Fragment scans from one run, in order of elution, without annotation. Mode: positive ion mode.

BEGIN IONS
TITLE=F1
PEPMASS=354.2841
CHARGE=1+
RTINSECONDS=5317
103.0218 999
175.0538 699
336.3948 64
337.2227 307
END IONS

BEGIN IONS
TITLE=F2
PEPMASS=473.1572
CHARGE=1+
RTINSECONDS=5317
103.0753 127
116.9678 390
123.0415 91
195.0356 999
209.0780 80
237.0824 115
255.1199 64
267.1189 70
296.9413 65
361.1571 120
END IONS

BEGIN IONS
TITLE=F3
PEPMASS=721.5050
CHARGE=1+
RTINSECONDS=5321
184.0467 145
485.2101 171
489.4676 134
533.4288 216
591.3617 141
597.6006 163
647.5077 149
661.5828 795
702.9437 289
703.6832 999
END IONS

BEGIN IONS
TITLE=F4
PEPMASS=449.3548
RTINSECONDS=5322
95.0851 38
100.1118 44
109.1008 38
123.1169 46
149.0233 81
150.0265 85
361.3125 46
389.2301 40
431.3139 38
449.3588 999
END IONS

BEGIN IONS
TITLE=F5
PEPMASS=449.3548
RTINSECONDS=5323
85.0813 260
141.0829 834
142.0853 636
289.1827 404
290.1705 964
291.1067 999
309.1808 347
389.3296 311
431.3317 932
449.3547 660
END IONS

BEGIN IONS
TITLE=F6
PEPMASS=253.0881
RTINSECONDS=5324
100.1121 59
108.9264 550
116.9678 62
126.9370 127
132.9626 183
150.9734 47
168.9837 999
179.0678 61
195.0356 68
211.0305 218
END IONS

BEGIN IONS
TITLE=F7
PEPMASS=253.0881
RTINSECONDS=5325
59.0879 82
168.9368 85
179.0558 62
193.0146 142
195.0526 182
197.0613 58
207.1595 87
210.9865 999
217.1324 128
235.1751 609
END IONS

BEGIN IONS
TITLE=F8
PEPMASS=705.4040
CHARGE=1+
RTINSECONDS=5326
123.0410 85
181.0831 48
184.0732 176
195.0980 57
197.0761 40
251.1239 40
259.0643 999
453.2198 95
469.3272 271
579.3592 97
END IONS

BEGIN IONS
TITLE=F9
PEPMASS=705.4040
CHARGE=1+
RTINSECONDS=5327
258.9815 651
469.2893 999
559.4496 38
579.4332 99
617.4809 39
645.5291 137
647.6022 36
669.6606 34
686.7809 34
687.6233 129
END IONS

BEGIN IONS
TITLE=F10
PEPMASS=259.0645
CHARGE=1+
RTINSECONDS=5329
157.0215 252
175.1769 113
199.1920 252
201.1754 121
213.1858 121
217.0916 531
227.2355 131
231.2224 109
241.2210 999
242.1786 348
END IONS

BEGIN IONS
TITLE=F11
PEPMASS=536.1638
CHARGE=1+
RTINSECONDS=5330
149.0447 566
167.0551 114
221.0838 134
223.0631 108
281.0508 771
299.0615 999
341.0174 97
344.9758 243
359.0278 169
415.0361 484
END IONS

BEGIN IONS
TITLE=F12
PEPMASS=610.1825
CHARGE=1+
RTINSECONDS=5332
149.0445 170
221.0837 291
239.0944 124
281.0507 154
283.2628 108
285.0092 316
299.0612 191
355.0692 999
400.9838 116
415.0363 99
END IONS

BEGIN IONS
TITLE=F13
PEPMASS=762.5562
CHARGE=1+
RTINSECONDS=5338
100.1121 999
184.0730 536
185.0773 27
495.2650 79
551.3265 127
607.3896 107
663.4523 26
END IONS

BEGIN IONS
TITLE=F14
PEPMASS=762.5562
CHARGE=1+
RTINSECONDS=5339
183.9905 111
607.4503 75
663.4674 999
702.6534 38
704.3457 21
744.0024 24
744.7042 94
745.7711 39
END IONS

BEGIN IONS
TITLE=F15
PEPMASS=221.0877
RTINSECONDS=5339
102.9525 13
104.9681 30
116.9680 21
118.9837 330
132.9993 22
136.9941 8
160.9265 15
161.0305 289
179.0411 84
221.0877 999
END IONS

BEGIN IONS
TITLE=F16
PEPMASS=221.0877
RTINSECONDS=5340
160.9994 467
163.1323 290
164.0460 80
165.0618 177
175.1511 126
177.1032 132
179.1154 198
193.1847 112
203.1529 999
204.0430 85
END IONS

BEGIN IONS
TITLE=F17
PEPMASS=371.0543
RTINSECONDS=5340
106.0863 22
116.9680 125
159.0149 25
192.8974 22
195.0358 999
268.9496 80
310.9967 102
329.0074 111
353.0430 35
371.0548 54
END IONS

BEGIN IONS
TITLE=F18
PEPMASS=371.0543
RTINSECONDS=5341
128.9885 214
147.0111 179
195.0257 145
241.2600 179
259.1772 775
311.1140 126
328.9841 809
352.3380 114
353.2200 369
355.0150 999
END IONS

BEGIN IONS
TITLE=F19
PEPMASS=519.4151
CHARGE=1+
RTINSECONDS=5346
255.1534 114
327.2026 112
387.2686 124
445.3912 179
459.3355 399
461.3721 289
483.4097 136
501.5079 999
502.3410 221
519.4157 783
END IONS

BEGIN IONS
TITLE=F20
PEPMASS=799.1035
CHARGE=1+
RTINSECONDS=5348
429.0928 192
711.7881 307
738.7148 212
739.7605 760
740.7483 258
741.7361 197
755.5797 181
763.0709 177
780.6831 511
781.7421 999
END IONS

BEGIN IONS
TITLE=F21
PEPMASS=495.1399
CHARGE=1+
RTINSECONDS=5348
259.0645 999
327.0779 42
383.1401 136
439.2023 216
END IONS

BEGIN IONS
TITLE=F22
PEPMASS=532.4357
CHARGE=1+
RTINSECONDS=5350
433.3951 202
445.4331 79
472.4025 116
473.3680 73
474.5031 175
475.3229 91
497.3788 69
514.4419 595
515.4583 999
516.4656 85
END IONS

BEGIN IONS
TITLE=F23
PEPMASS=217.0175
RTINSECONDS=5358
109.0247 88
155.0635 283
157.1426 999
158.0180 226
159.0879 83
173.0724 703
175.1628 428
175.9419 731
199.0964 777
200.0933 301
END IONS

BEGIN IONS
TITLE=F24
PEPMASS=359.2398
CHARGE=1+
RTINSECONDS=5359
136.9482 197
197.0745 178
211.0237 210
229.1557 140
271.1497 313
299.1538 286
301.1381 166
313.2577 138
341.2013 999
342.1892 560
END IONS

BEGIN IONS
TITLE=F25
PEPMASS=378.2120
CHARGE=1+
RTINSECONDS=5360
97.0733 143
99.0359 116
113.0779 123
123.0932 155
248.1190 92
318.2344 304
319.0751 150
343.3092 124
360.2866 999
361.2516 646
END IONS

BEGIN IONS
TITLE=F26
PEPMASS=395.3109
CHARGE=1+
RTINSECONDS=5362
109.1229 127
193.2208 155
307.2332 127
335.2501 430
337.2191 135
349.4007 131
359.2840 220
377.2885 999
378.2754 170
395.3111 198
END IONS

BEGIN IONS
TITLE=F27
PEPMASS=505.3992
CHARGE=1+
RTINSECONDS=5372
431.4943 119
445.3615 551
447.0751 342
459.5087 113
469.4292 103
487.3160 999
488.3120 175
489.1644 106
497.3621 98
505.4052 695
END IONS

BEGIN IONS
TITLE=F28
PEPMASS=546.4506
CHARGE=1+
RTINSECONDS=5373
446.4053 51
447.3523 999
458.4566 46
461.3142 36
485.8449 34
486.5211 43
511.4451 46
527.8209 45
528.5301 204
529.3884 344
END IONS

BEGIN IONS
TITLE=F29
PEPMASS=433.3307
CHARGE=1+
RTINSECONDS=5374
98.9841 999
109.1010 24
149.0231 356
208.9527 119
210.9496 152
238.9994 27
320.9194 20
END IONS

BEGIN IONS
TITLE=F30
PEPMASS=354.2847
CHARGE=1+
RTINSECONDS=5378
103.0412 999
175.0327 665
336.3555 72
337.1974 300
END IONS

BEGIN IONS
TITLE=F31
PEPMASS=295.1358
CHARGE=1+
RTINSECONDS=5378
122.9871 105
149.1147 62
221.0468 68
235.0571 175
237.0064 999
249.1747 70
253.1675 65
259.2164 130
277.0828 682
278.1193 61
END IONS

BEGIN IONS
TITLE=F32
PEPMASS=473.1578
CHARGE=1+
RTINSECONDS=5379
103.0755 156
116.9679 387
123.0416 125
195.0356 999
209.0779 138
237.0823 153
255.1205 117
267.1201 139
296.9413 94
361.1557 166
END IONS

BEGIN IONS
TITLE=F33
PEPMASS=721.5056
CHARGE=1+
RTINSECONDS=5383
533.5513 241
535.5180 196
595.4912 186
617.6456 164
633.4100 370
647.5500 175
661.5352 772
685.7847 165
703.7435 999
704.8608 188
END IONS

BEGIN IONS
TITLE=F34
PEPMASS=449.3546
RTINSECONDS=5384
95.0859 51
109.1014 73
123.1166 80
149.0224 67
150.0266 74
361.3035 48
375.3208 38
389.2332 37
431.3143 64
449.3583 999
END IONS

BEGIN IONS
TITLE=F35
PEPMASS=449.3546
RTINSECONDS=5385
99.0659 251
141.0707 823
142.0530 628
289.2385 321
290.1507 999
291.1308 930
308.2093 285
309.1638 327
389.2873 285
431.4554 991
END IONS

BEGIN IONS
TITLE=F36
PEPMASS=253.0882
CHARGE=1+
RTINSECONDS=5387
168.9899 95
175.0065 54
177.1092 55
179.0851 81
192.9782 220
195.0300 176
197.1533 52
210.9724 999
217.0706 128
235.1199 606
END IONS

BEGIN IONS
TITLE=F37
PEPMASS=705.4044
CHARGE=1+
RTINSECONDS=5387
123.0417 99
181.0830 179
184.0730 256
239.1246 93
255.1198 70
259.0645 999
327.0784 89
453.2221 151
469.3265 158
579.3501 82
END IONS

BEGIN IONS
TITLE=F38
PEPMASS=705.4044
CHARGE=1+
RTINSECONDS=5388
258.9757 639
469.3328 999
531.4933 34
559.4379 50
575.3425 35
579.3741 102
617.5895 44
645.5137 143
647.5411 53
687.5742 169
END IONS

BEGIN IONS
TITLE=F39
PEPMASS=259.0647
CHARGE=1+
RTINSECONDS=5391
107.1170 170
157.0064 286
181.1886 160
199.1583 380
203.2064 184
213.2369 179
215.2117 214
217.0927 999
241.1689 954
242.1085 551
END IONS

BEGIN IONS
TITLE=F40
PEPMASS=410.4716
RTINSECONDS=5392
100.1377 76
216.9135 999
323.1595 95
336.1878 67
350.2290 263
351.3207 94
368.8188 149
374.3501 82
392.2967 702
393.2585 273
END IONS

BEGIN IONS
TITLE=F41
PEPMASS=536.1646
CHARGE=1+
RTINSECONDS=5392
149.0447 612
167.0552 118
221.0836 136
223.0632 105
281.0509 856
299.0615 999
341.0180 115
344.9757 272
359.0279 169
415.0362 442
END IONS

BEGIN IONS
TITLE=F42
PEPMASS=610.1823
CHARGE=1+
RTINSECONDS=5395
149.0447 453
221.0839 522
239.0945 270
266.9990 166
281.0509 311
283.2630 328
285.0095 999
299.0615 393
355.0694 928
400.9843 268
END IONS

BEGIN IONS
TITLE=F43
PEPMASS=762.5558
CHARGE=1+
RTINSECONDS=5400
100.1121 999
184.0730 542
185.0771 21
495.2653 84
551.3269 129
607.3901 111
663.4542 25
END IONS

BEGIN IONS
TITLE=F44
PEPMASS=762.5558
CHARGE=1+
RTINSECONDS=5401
184.0036 99
607.4283 63
663.4722 999
664.4156 25
674.3679 25
702.5231 27
704.0361 23
743.9573 23
744.6410 100
745.7096 50
END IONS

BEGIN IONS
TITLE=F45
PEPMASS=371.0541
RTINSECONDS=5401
116.9680 135
159.0148 26
192.8973 22
195.0358 999
268.9494 82
310.9967 98
329.0072 109
353.0437 39
355.0703 22
371.0547 51
END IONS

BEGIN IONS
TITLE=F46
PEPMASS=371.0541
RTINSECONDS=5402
128.9613 218
146.9953 189
195.0207 210
241.1140 240
259.1507 776
310.9685 156
328.9535 874
352.2732 127
353.1872 363
355.0837 999
END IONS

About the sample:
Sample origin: Mus musculus
Acquired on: LTQ Orbitrap Velos Pro
Method: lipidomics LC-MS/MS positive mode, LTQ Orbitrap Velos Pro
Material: lung
Time: 1 days
Study: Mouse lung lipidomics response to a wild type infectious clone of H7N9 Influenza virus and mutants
